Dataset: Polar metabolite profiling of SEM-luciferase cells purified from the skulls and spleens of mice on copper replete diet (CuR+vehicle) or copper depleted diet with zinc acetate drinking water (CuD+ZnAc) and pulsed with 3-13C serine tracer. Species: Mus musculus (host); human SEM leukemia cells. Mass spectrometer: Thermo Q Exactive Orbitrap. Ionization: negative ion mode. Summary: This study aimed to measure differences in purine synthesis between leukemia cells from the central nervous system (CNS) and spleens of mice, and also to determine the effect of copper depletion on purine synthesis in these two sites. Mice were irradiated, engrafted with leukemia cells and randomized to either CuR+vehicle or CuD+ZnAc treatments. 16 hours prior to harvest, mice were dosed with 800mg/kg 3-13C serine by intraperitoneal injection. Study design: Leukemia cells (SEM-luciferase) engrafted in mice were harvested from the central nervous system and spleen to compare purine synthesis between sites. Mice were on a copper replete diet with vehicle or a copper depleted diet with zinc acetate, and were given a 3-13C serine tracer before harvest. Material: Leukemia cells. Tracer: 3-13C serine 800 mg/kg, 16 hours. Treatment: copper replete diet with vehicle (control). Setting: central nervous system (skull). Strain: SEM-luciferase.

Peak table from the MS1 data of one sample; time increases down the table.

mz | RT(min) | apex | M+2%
259.978 | 9.04 | 8.9e5 | -
354.074 | 9.04 | 5.9e5 | -
307.990 | 9.04 | 5.9e5 | -
252.526 | 9.04 | 5.4e5 | -
859.063 | 9.04 | 4.8e5 | -
405.069 | 9.04 | 4.5e5 | -
160.008 | 9.04 | 4.5e5 | -
382.966 | 9.04 | 4.2e5 | -
860.065 | 9.04 | 4.2e5 | -
196.062 | 9.04 | 3.6e5 | -
270.074 | 9.04 | 3.1e5 | -
181.992 | 9.04 | 3.0e5 | -
402.050 | 9.04 | 2.4e5 | -
177.993 | 9.06 | 2.9e6 | -
80.965 | 9.06 | 2.2e6 | -
675.074 | 9.06 | 1.9e6 | -
861.061 | 9.06 | 4.6e5 | -
178.993 | 9.08 | 7.0e5 | -
525.012 | 9.08 | 4.9e5 | -
345.059 | 9.08 | 3.6e5 | -
98.490 | 9.08 | 3.2e5 | -
467.087 | 9.08 | 2.7e5 | -
343.021 | 9.10 | 1.3e6 | -
213.002 | 9.10 | 9.3e5 | -
192.989 | 9.10 | 8.4e5 | -
334.127 | 9.10 | 6.1e5 | -
141.020 | 9.10 | 6.0e5 | -
697.055 | 9.10 | 3.4e5 | -
130.088 | 9.10 | 3.4e5 | -
536.063 | 9.10 | 3.3e5 | -
154.981 | 9.10 | 3.0e5 | -
231.052 | 9.10 | 2.9e5 | -
297.084 | 9.10 | 2.9e5 | -
295.886 | 9.12 | 1.3e6 | -
127.999 | 9.12 | 1.2e6 | -
197.980 | 9.12 | 1.1e6 | -
297.884 | 9.12 | 8.7e5 | -
229.013 | 9.12 | 7.4e5 | -
495.081 | 9.12 | 7.4e5 | -
428.952 | 9.12 | 7.3e5 | -
369.022 | 9.12 | 5.5e5 | -
178.495 | 9.12 | 4.5e5 | -
566.981 | 9.12 | 4.1e5 | -
385.017 | 9.12 | 3.9e5 | -
173.083 | 9.12 | 3.0e5 | -
281.250 | 9.12 | 3.0e5 | -
197.997 | 9.14 | 9.5e5 | -
389.035 | 9.14 | 8.3e5 | -
374.088 | 9.14 | 6.8e5 | -
446.035 | 9.14 | 5.7e5 | -
311.063 | 9.14 | 4.0e5 | -
395.085 | 9.14 | 3.8e5 | -
337.332 | 9.14 | 3.7e5 | -
200.021 | 9.14 | 2.6e5 | -
101.061 | 9.14 | 2.2e5 | -
378.976 | 9.14 | 2.1e5 | -
374.980 | 9.15 | 6.7e5 | -
511.076 | 9.15 | 4.2e5 | -
248.078 | 9.15 | 4.0e5 | -
287.042 | 9.15 | 3.4e5 | -
129.056 | 9.15 | 3.2e5 | -
376.977 | 9.15 | 3.2e5 | -
387.069 | 9.15 | 2.8e5 | -
267.073 | 9.17 | 1.6e6 | -
249.062 | 9.17 | 1.0e6 | -
130.051 | 9.17 | 5.5e5 | -
96.978 | 9.17 | 5.5e5 | -
423.079 | 9.17 | 4.5e5 | -
364.039 | 9.17 | 4.4e5 | -
319.032 | 9.17 | 3.5e5 | -
349.007 | 9.17 | 3.5e5 | -
231.956 | 9.17 | 3.1e5 | -
546.101 | 9.17 | 2.4e5 | -
175.019 | 9.19 | 1.7e6 | -
259.023 | 9.19 | 4.4e5 | -
135.045 | 9.19 | 3.8e5 | -
201.041 | 9.19 | 3.2e5 | -
407.045 | 9.19 | 2.5e5 | -
323.016 | 9.19 | 2.2e5 | -
100.004 | 9.19 | 1.9e5 | -
173.497 | 9.21 | 1.7e6 | -
381.046 | 9.21 | 1.1e6 | -
140.983 | 9.21 | 3.5e5 | -
587.997 | 9.21 | 2.1e5 | -
186.953 | 9.23 | 8.0e5 | -
191.028 | 9.23 | 5.4e5 | -
365.085 | 9.23 | 2.4e5 | -
487.102 | 9.25 | 2.9e6 | -
513.089 | 9.25 | 5.0e5 | -
189.052 | 9.25 | 3.6e5 | -
125.047 | 9.25 | 3.5e5 | -
124.994 | 9.25 | 2.5e5 | -
207.051 | 9.27 | 5.2e5 | -
418.045 | 9.27 | 4.3e5 | -
345.012 | 9.27 | 3.4e5 | -
293.014 | 9.27 | 2.2e5 | -
115.077 | 9.27 | 2.1e5 | -
359.063 | 9.27 | 2.0e5 | -
218.031 | 9.29 | 2.4e6 | -
265.057 | 9.29 | 2.1e6 | -
347.005 | 9.29 | 2.0e6 | -
164.057 | 9.29 | 1.4e6 | -
679.132 | 9.29 | 7.2e5 | -
295.068 | 9.29 | 5.7e5 | -
499.062 | 9.29 | 4.8e5 | -
327.035 | 9.29 | 4.2e5 | -
170.010 | 9.29 | 3.7e5 | -
100.988 | 9.29 | 3.7e5 | -
123.009 | 9.29 | 3.1e5 | -
94.030 | 9.29 | 2.7e5 | -
112.052 | 9.29 | 2.7e5 | -
381.033 | 9.29 | 2.2e5 | -
529.084 | 9.31 | 1.2e6 | -
193.036 | 9.31 | 7.6e5 | -
349.000 | 9.31 | 7.1e5 | -
340.205 | 9.31 | 6.1e5 | -
172.998 | 9.31 | 5.9e5 | -
208.047 | 9.31 | 5.7e5 | -
210.029 | 9.31 | 5.0e5 | -
121.041 | 9.31 | 4.1e5 | -
396.973 | 9.31 | 3.9e5 | -
750.064 | 9.31 | 3.6e5 | -
164.981 | 9.31 | 3.4e5 | -
362.043 | 9.31 | 3.4e5 | -
125.901 | 9.31 | 3.3e5 | -
395.029 | 9.31 | 3.2e5 | -
173.996 | 9.31 | 3.0e5 | -
183.030 | 9.31 | 2.9e5 | -
187.062 | 9.31 | 2.4e5 | -
147.019 | 9.31 | 2.3e5 | -
232.947 | 9.31 | 2.1e5 | -
515.057 | 9.33 | 2.4e6 | -
275.042 | 9.33 | 1.1e6 | -
533.068 | 9.33 | 1.1e6 | -
547.094 | 9.33 | 6.7e5 | -
112.041 | 9.33 | 3.8e5 | -
151.002 | 9.33 | 2.5e5 | -
313.045 | 9.35 | 3.5e6 | -
149.034 | 9.35 | 1.7e6 | -
190.036 | 9.35 | 1.3e6 | -
538.084 | 9.35 | 4.1e5 | -
191.008 | 9.35 | 3.9e5 | -
658.045 | 9.35 | 3.2e5 | -
212.508 | 9.35 | 2.8e5 | -
134.048 | 9.37 | 3.8e6 | -
290.969 | 9.37 | 2.0e6 | -
365.055 | 9.37 | 1.1e6 | -
448.006 | 9.37 | 1.1e6 | -
853.058 | 9.37 | 9.0e5 | -
147.024 | 9.37 | 7.5e5 | -
584.125 | 9.37 | 4.7e5 | -
377.018 | 9.37 | 4.5e5 | -
344.033 | 9.37 | 3.3e5 | -
380.054 | 9.37 | 2.5e5 | -
312.086 | 9.37 | 2.5e5 | -
230.959 | 9.37 | 2.0e5 | -
201.018 | 9.37 | 2.0e5 | -
152.981 | 9.38 | 2.9e6 | -
191.029 | 9.38 | 9.9e5 | -
147.036 | 9.38 | 9.6e5 | -
217.017 | 9.38 | 9.0e5 | -
129.025 | 9.38 | 8.7e5 | -
640.035 | 9.38 | 7.9e5 | -
102.028 | 9.38 | 7.3e5 | -
566.115 | 9.38 | 5.6e5 | -
494.049 | 9.38 | 5.1e5 | -
364.058 | 9.38 | 3.5e5 | -
173.027 | 9.38 | 3.4e5 | -
279.948 | 9.38 | 3.3e5 | -
237.125 | 9.38 | 2.6e5 | -
233.007 | 9.38 | 2.2e5 | -
89.025 | 9.40 | 3.4e6 | -
425.005 | 9.40 | 2.8e6 | -
402.062 | 9.40 | 2.3e6 | -
443.015 | 9.40 | 1.3e6 | -
361.040 | 9.40 | 1.0e6 | -
258.039 | 9.40 | 8.3e5 | -
111.020 | 9.40 | 7.3e5 | -
253.051 | 9.40 | 5.4e5 | -
599.021 | 9.40 | 4.9e5 | -
299.040 | 9.40 | 4.5e5 | -
502.981 | 9.40 | 3.8e5 | -
226.182 | 9.40 | 3.8e5 | -
583.062 | 9.40 | 3.8e5 | -
466.004 | 9.40 | 3.3e5 | -
406.010 | 9.40 | 3.0e5 | -
101.036 | 9.40 | 2.2e5 | -
213.982 | 9.42 | 3.3e6 | -
119.035 | 9.42 | 1.6e6 | -
343.030 | 9.42 | 1.4e6 | -
112.012 | 9.42 | 1.4e6 | -
131.024 | 9.42 | 1.0e6 | -
154.015 | 9.42 | 1.0e6 | -
628.060 | 9.42 | 9.4e5 | -
166.044 | 9.42 | 9.2e5 | -
175.019 | 9.42 | 8.8e5 | -
586.994 | 9.42 | 8.0e5 | -
86.001 | 9.42 | 6.0e5 | -
135.051 | 9.42 | 5.2e5 | -
617.034 | 9.42 | 3.9e5 | -
503.197 | 9.42 | 3.8e5 | -
187.025 | 9.42 | 3.4e5 | -
541.087 | 9.42 | 3.4e5 | -
335.044 | 9.42 | 2.9e5 | -
205.000 | 9.42 | 2.1e5 | -
83.014 | 9.44 | 3.7e6 | -
423.041 | 9.44 | 2.2e6 | -
251.018 | 9.44 | 7.1e5 | -
820.089 | 9.44 | 6.2e5 | -
487.022 | 9.44 | 4.1e5 | -
301.019 | 9.44 | 3.7e5 | -
172.026 | 9.44 | 3.7e5 | -
439.015 | 9.44 | 3.2e5 | -
175.036 | 9.44 | 3.1e5 | -
421.004 | 9.44 | 3.0e5 | -
313.166 | 9.44 | 2.4e5 | -
73.030 | 9.46 | 1.1e6 | -
420.073 | 9.46 | 1.0e6 | 49
273.039 | 9.46 | 7.8e5 | -
403.063 | 9.46 | 6.7e5 | -
361.019 | 9.46 | 5.1e5 | -
87.011 | 9.46 | 4.6e5 | -
113.005 | 9.46 | 2.5e5 | -
210.034 | 9.48 | 2.2e6 | -
405.030 | 9.48 | 1.8e6 | -
130.999 | 9.48 | 1.6e6 | -
441.051 | 9.48 | 1.0e6 | -
129.024 | 9.48 | 6.7e5 | -
183.007 | 9.48 | 5.7e5 | -
410.962 | 9.48 | 3.0e5 | -
173.082 | 9.48 | 2.8e5 | -
346.025 | 9.48 | 2.7e5 | -
559.099 | 9.48 | 2.3e5 | -
613.144 | 9.50 | 2.1e6 | -
147.037 | 9.50 | 8.8e5 | -
211.035 | 9.50 | 6.4e5 | -
143.108 | 9.50 | 3.9e5 | -
191.091 | 9.50 | 2.8e5 | -
222.485 | 9.50 | 2.8e5 | -
129.059 | 9.50 | 2.8e5 | -
147.078 | 9.50 | 2.7e5 | -
147.019 | 9.50 | 2.1e5 | -
171.103 | 9.50 | 2.0e5 | -
71.014 | 9.52 | 2.9e6 | -
100.041 | 9.52 | 1.4e6 | -
381.544 | 9.52 | 7.6e5 | -
481.041 | 9.52 | 7.4e5 | -
320.063 | 9.52 | 5.5e5 | -
202.073 | 9.52 | 4.9e5 | -
249.026 | 9.52 | 4.0e5 | -
290.089 | 9.52 | 3.2e5 | -
294.994 | 9.52 | 3.1e5 | -
171.042 | 9.52 | 2.4e5 | -
197.997 | 9.54 | 7.2e5 | -
100.012 | 9.54 | 5.8e5 | -
200.021 | 9.54 | 3.0e5 | -
269.213 | 9.54 | 2.9e5 | -
201.005 | 9.56 | 1.8e6 | -
243.028 | 9.56 | 1.4e6 | -
197.978 | 9.56 | 8.3e5 | -
274.011 | 9.56 | 7.8e5 | -
168.955 | 9.56 | 3.8e5 | -
263.041 | 9.56 | 2.6e5 | -
539.068 | 9.58 | 2.6e6 | -
292.021 | 9.58 | 1.4e6 | -
557.081 | 9.58 | 1.3e6 | -
140.006 | 9.58 | 1.2e6 | -
231.052 | 9.58 | 3.9e5 | -
769.082 | 9.58 | 3.4e5 | -
435.056 | 9.58 | 2.9e5 | -
515.107 | 9.58 | 2.7e5 | -
141.019 | 9.58 | 2.6e5 | -
335.018 | 9.58 | 2.2e5 | -
332.040 | 9.60 | 1.4e6 | -
350.051 | 9.60 | 1.1e6 | -
288.050 | 9.60 | 5.8e5 | -
495.041 | 9.60 | 5.2e5 | -
372.033 | 9.60 | 3.5e5 | -
561.052 | 9.60 | 2.7e5 | -
587.997 | 9.60 | 2.0e5 | -
260.993 | 9.60 | 1.9e5 | -
267.074 | 9.61 | 1.4e6 | -
323.079 | 9.61 | 9.7e5 | -
523.074 | 9.61 | 8.6e5 | -
270.039 | 9.61 | 7.2e5 | -
310.032 | 9.61 | 6.4e5 | -
614.080 | 9.61 | 3.1e5 | -
229.083 | 9.61 | 3.0e5 | -
187.062 | 9.61 | 2.5e5 | -
282.028 | 9.61 | 2.3e5 | -
143.035 | 9.61 | 2.2e5 | -
173.017 | 9.63 | 3.4e6 | -
275.126 | 9.63 | 2.0e6 | -
161.994 | 9.63 | 1.6e6 | -
354.022 | 9.63 | 1.5e6 | -
444.033 | 9.63 | 1.5e6 | -
422.051 | 9.63 | 1.1e6 | -
141.009 | 9.63 | 8.1e5 | -
369.023 | 9.63 | 6.8e5 | -
563.072 | 9.63 | 6.8e5 | -
316.045 | 9.63 | 6.7e5 | -
314.029 | 9.63 | 6.2e5 | -
338.027 | 9.63 | 5.0e5 | -
417.054 | 9.63 | 3.4e5 | -
219.052 | 9.63 | 3.3e5 | -
755.105 | 9.63 | 3.3e5 | -
651.063 | 9.63 | 3.1e5 | -
464.098 | 9.63 | 2.3e5 | -
257.031 | 9.63 | 1.8e5 | -
237.125 | 9.63 | 1.8e5 | -
154.981 | 9.65 | 6.8e5 | -
704.093 | 9.65 | 5.9e5 | -
318.988 | 9.65 | 5.0e5 | -
454.573 | 9.65 | 4.9e5 | -
695.091 | 9.65 | 3.7e5 | -
231.028 | 9.65 | 3.5e5 | -
770.103 | 9.65 | 3.5e5 | -
251.042 | 9.65 | 3.3e5 | -
202.036 | 9.65 | 2.4e5 | -
399.043 | 9.67 | 1.1e6 | -
555.065 | 9.67 | 1.0e6 | -
377.035 | 9.67 | 7.8e5 | -
149.028 | 9.67 | 5.2e5 | -
510.042 | 9.67 | 4.8e5 | -
585.053 | 9.67 | 3.3e5 | -
197.972 | 9.67 | 3.0e5 | -
451.052 | 9.67 | 2.9e5 | -
241.961 | 9.67 | 2.7e5 | -
337.332 | 9.67 | 2.5e5 | -
911.122 | 9.67 | 2.3e5 | -
140.022 | 9.67 | 2.2e5 | -
315.043 | 9.67 | 2.2e5 | -
154.051 | 9.67 | 1.9e5 | -
142.016 | 9.69 | 1.4e6 | -
140.018 | 9.69 | 9.8e5 | -
370.017 | 9.69 | 5.9e5 | -
106.023 | 9.69 | 4.4e5 | -
184.026 | 9.69 | 3.1e5 | -
175.989 | 9.69 | 2.9e5 | -
440.999 | 9.69 | 2.9e5 | -
200.974 | 9.69 | 2.7e5 | -
166.051 | 9.69 | 1.8e5 | -
175.033 | 9.71 | 6.2e5 | -
217.990 | 9.71 | 5.7e5 | -
755.079 | 9.71 | 4.4e5 | -
281.249 | 9.71 | 3.2e5 | -
327.181 | 9.71 | 2.6e5 | -
201.041 | 9.71 | 2.5e5 | -
224.057 | 9.71 | 2.3e5 | -
80.012 | 9.71 | 2.2e5 | -
228.997 | 9.73 | 1.1e6 | -
227.202 | 9.73 | 4.0e5 | -
381.983 | 9.73 | 3.8e5 | -
351.095 | 9.73 | 3.2e5 | -
139.969 | 9.73 | 2.8e5 | -
661.049 | 9.73 | 2.6e5 | -
183.030 | 9.73 | 2.4e5 | -
195.030 | 9.73 | 1.7e5 | -
415.038 | 9.75 | 1.4e6 | -
400.991 | 9.75 | 9.7e5 | -
140.008 | 9.75 | 8.6e5 | -
182.994 | 9.75 | 4.2e5 | -
378.038 | 9.75 | 3.3e5 | -
759.029 | 9.75 | 3.3e5 | -
197.999 | 9.75 | 3.0e5 | -
201.052 | 9.75 | 2.9e5 | -
175.035 | 9.75 | 2.1e5 | -
219.979 | 9.77 | 2.6e6 | -
379.009 | 9.77 | 6.5e5 | -
185.010 | 9.77 | 5.5e5 | -
366.069 | 9.77 | 3.8e5 | -
285.026 | 9.77 | 3.6e5 | -
116.072 | 9.77 | 2.7e5 | -
365.010 | 9.77 | 2.4e5 | -
520.028 | 9.77 | 2.4e5 | -
310.980 | 9.77 | 2.3e5 | -
445.018 | 9.79 | 2.3e6 | -
424.043 | 9.79 | 1.5e6 | -
307.008 | 9.79 | 7.0e5 | -
578.962 | 9.79 | 6.5e5 | -
326.975 | 9.79 | 5.5e5 | -
476.986 | 9.79 | 5.4e5 | -
489.994 | 9.79 | 4.5e5 | -
618.008 | 9.79 | 4.4e5 | -
715.985 | 9.79 | 4.0e5 | -
498.968 | 9.79 | 3.6e5 | -
154.004 | 9.79 | 3.1e5 | -
223.025 | 9.79 | 2.7e5 | -
275.946 | 9.79 | 2.5e5 | -
335.017 | 9.79 | 2.0e5 | -
241.036 | 9.79 | 1.9e5 | -
422.028 | 9.81 | 3.3e6 | -
259.971 | 9.81 | 2.8e6 | -
80.965 | 9.81 | 1.7e6 | -
304.992 | 9.81 | 1.0e6 | -
453.995 | 9.81 | 7.9e5 | -
229.013 | 9.81 | 5.7e5 | -
140.008 | 9.81 | 4.1e5 | -
294.084 | 9.81 | 3.6e5 | -
813.961 | 9.81 | 2.9e5 | -
